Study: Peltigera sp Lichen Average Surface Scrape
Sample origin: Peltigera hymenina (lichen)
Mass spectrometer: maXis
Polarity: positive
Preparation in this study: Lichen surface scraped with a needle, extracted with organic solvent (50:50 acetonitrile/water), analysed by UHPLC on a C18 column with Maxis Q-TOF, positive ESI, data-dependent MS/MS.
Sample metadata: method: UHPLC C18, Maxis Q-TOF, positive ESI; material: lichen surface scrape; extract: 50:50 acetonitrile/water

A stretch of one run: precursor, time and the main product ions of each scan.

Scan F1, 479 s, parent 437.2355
strong (>30%): 437.2359
medium (5-30%): 434.9346 425.1652 367.2373 355.8917 294.3122 265.1680 227.0929 140.0713
weak (<5%): 435.1129 420.0916 397.1946 392.2068 379.3965 344.2069 338.6611 307.8944 288.8643 287.1417 285.6832 239.1500 194.9069

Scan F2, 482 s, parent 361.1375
strong (>30%): 361.1402 226.0702
medium (5-30%): 352.1392 345.1896 343.1398 315.1311 287.9143 270.1202 257.0155 256.0974 252.1031 240.0741 227.0785 217.1034 183.0771 180.0638 164.0965 162.0521 153.0479 152.0706 151.0331 137.0745 133.9884 128.8458 120.0424 117.0455 116.0478 107.0485

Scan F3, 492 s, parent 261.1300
strong (>30%): 261.1303
medium (5-30%): 252.2587 244.9937 238.0591 233.8919 231.9630 212.1067 207.8757 112.9558
weak (<5%): 259.1524 243.8891 216.9486 125.1076

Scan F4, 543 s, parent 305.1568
strong (>30%): 305.1572
medium (5-30%): 284.9971 284.0504 283.9766 281.8742 268.9113 265.8975 263.0105 262.1526 249.0910 241.9992 237.8742 230.8664 227.8822 222.9647 222.0018 216.1017 210.9482 201.0395 195.9836 193.9771 179.9105 177.0072 174.1983 159.1775 133.9561 114.8972 112.0583

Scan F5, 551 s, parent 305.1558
strong (>30%): 305.1569
medium (5-30%): 302.9165 302.3348 288.7283 286.9286 285.1177 285.0874 280.8689 280.1422 272.0697 270.0642 268.1546 268.0239 254.0500 245.8930 242.8696 234.1528 228.8895 224.8455 213.0750 203.0535 180.8592 179.9103 168.9296 168.8235 165.0895 161.8653 149.0703

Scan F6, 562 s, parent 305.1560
strong (>30%): 305.1562
medium (5-30%): 303.1351 286.9234 285.9285 281.9176 275.7461 263.8993 263.0846 259.0905 248.9371 245.0023 221.0360 218.8636 201.0733 192.1104 175.1136 167.0210 103.1373
weak (<5%): 245.9020

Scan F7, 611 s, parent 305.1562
strong (>30%): 305.1562
medium (5-30%): 303.1803 286.2081 283.8660 275.2242 264.9054 263.9022 255.9000 252.8780 251.7209 246.9346 246.8877 245.0679 239.9385 239.8707 153.9011

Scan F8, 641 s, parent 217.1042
strong (>30%): 217.1034
medium (5-30%): 210.7635 198.2137 198.0820 193.0415 176.9677 163.0807 158.9669 134.0899 113.9329 107.1022

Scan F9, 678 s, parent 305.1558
strong (>30%): 305.1564
medium (5-30%): 284.8099 281.8718 263.9029 247.8808 241.2234 236.9151 167.9178 148.1151 133.1010 60.0763

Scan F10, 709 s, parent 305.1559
strong (>30%): 305.1586
medium (5-30%): 293.8787 285.1183 280.8661 264.1610 262.8493 256.2537 247.8927 225.9007 189.8661 180.8757 178.9749 163.0021 112.9365
weak (<5%): 298.8640 287.1888 283.8762 245.8976 121.0995

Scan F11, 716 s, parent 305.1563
strong (>30%): 305.1573
weak (<5%): 290.8024 289.1789 287.9213 286.2582 281.9195 280.8575 276.8976 256.8977 247.8833 247.2664 245.8924 245.0711 241.0837 239.2331 232.8516 227.8764 219.8365 211.9758 205.1239 194.9431 184.9158 182.8188 175.8467 174.9005 155.1035 139.0602 122.0849

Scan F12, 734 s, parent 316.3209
strong (>30%): 316.3183
medium (5-30%): 311.7157 308.9249 291.8889 290.9002 280.8956 280.0057 271.2332 263.9082 245.0768 219.8951 189.1479 187.9263 178.9159 130.0549 115.0336 106.0889
